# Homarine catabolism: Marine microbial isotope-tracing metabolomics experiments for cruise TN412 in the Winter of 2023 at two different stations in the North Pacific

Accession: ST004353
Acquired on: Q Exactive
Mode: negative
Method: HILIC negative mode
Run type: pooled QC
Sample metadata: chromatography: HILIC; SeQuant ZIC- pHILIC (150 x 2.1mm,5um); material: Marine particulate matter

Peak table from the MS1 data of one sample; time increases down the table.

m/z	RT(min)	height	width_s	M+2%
61.017	5.40	1.0e5	13	-
172.957	5.40	6.4e4	20	-
184.007	5.40	4.5e4	37	-
311.169	5.40	4.2e4	26	-
115.039	5.41	1.3e5	48	-
61.017	5.41	1.1e5	15	-
222.970	5.41	3.5e4	14	-
157.012	5.41	3.1e4	6	-
133.032	5.43	2.7e4	25	-
249.046	5.44	3.2e4	29	-
114.935	5.47	1.2e5	12	-
79.956	5.47	3.2e4	18	-
72.008	5.49	3.4e4	14	-
215.010	5.49	3.0e4	7	-
72.992	5.49	2.8e4	11	-
101.023	5.49	2.6e4	8	-
112.998	5.49	2.4e4	5	-
61.036	5.50	7.5e4	35	-
194.906	5.52	3.7e4	25	-
206.163	5.52	2.5e4	19	-
115.003	5.53	3.3e4	10	-
248.902	5.53	3.3e4	29	-
239.108	5.56	2.5e4	6	-
107.049	5.58	3.3e4	15	-
61.027	5.60	6.6e4	21	-
71.013	5.61	4.6e4	29	-
135.970	5.63	7.2e4	40	-
144.975	5.63	4.0e4	17	-
226.937	5.63	3.7e4	29	-
212.876	5.63	3.6e4	20	-
215.009	5.63	3.1e4	6	-
115.003	5.64	2.5e4	4	-
83.024	5.66	9.9e4	6	-
260.880	5.67	5.3e4	71	-
146.024	5.70	4.2e4	22	-
222.970	5.70	3.3e4	6	-
116.959	5.72	1.5e5	61	-
310.878	5.72	3.9e4	12	-
79.956	5.72	3.4e4	9	-
93.033	5.73	2.3e5	20	-
106.040	5.73	2.1e5	5	-
109.040	5.73	6.9e4	17	-
357.062	5.73	5.6e4	16	-
148.112	5.73	4.2e4	22	-
327.986	5.73	2.8e4	7	-
170.996	5.75	7.2e4	14	-
74.993	5.75	4.2e4	25	-
80.916	5.75	4.0e4	17	-
123.836	5.75	2.6e4	11	-
101.023	5.76	3.9e4	7	-
61.003	5.78	8.6e4	11	-
188.905	5.78	3.7e4	8	-
163.076	5.81	3.3e4	17	-
112.985	5.84	2.7e4	7	-
311.169	5.86	3.8e4	23	-
61.037	5.86	3.8e4	6	-
72.969	5.86	3.7e4	8	-
101.980	5.86	3.6e4	18	-
214.081	5.87	1.4e5	142	-
135.944	5.89	1.8e5	191	-
207.066	5.89	1.0e5	22	-
211.882	5.89	3.4e4	5	-
61.002	5.93	2.1e5	7	-
61.027	5.93	8.0e4	18	-
61.036	5.93	7.1e4	15	-
157.011	5.93	5.0e4	6	-
86.024	5.93	4.4e4	11	-
123.838	5.93	2.5e4	10	-
82.960	5.96	5.3e4	9	-
184.007	5.98	5.7e4	12	-
112.998	5.98	5.3e4	16	-
211.946	5.99	2.1e5	12	-
249.970	5.99	1.8e5	270	-
141.001	5.99	9.9e4	137	-
72.008	5.99	4.3e4	24	-
273.077	6.01	7.3e4	17	-
199.170	6.01	5.6e4	83	-
283.630	6.01	4.3e4	36	-
114.935	6.02	1.1e5	14	-
243.899	6.02	6.5e4	12	-
62.984	6.04	1.5e5	16	-
210.950	6.05	1.5e5	14	-
162.939	6.05	1.1e5	14	-
161.913	6.05	8.1e4	13	-
226.938	6.05	3.9e4	27	-
148.112	6.07	5.0e4	18	-
93.033	6.10	2.1e5	60	-
560.876	6.10	3.9e4	7	-
101.980	6.10	3.9e4	10	-
61.978	6.12	7.3e4	12	-
61.036	6.12	6.7e4	15	-
86.024	6.13	5.1e4	30	-
129.018	6.15	5.6e4	33	-
212.132	6.15	4.8e4	97	-
211.278	6.15	3.9e4	24	-
251.032	6.16	5.4e4	6	-
227.202	6.18	3.8e4	16	-
154.087	6.19	6.8e4	34	-
212.876	6.19	4.0e4	43	-
61.003	6.21	7.2e4	15	-
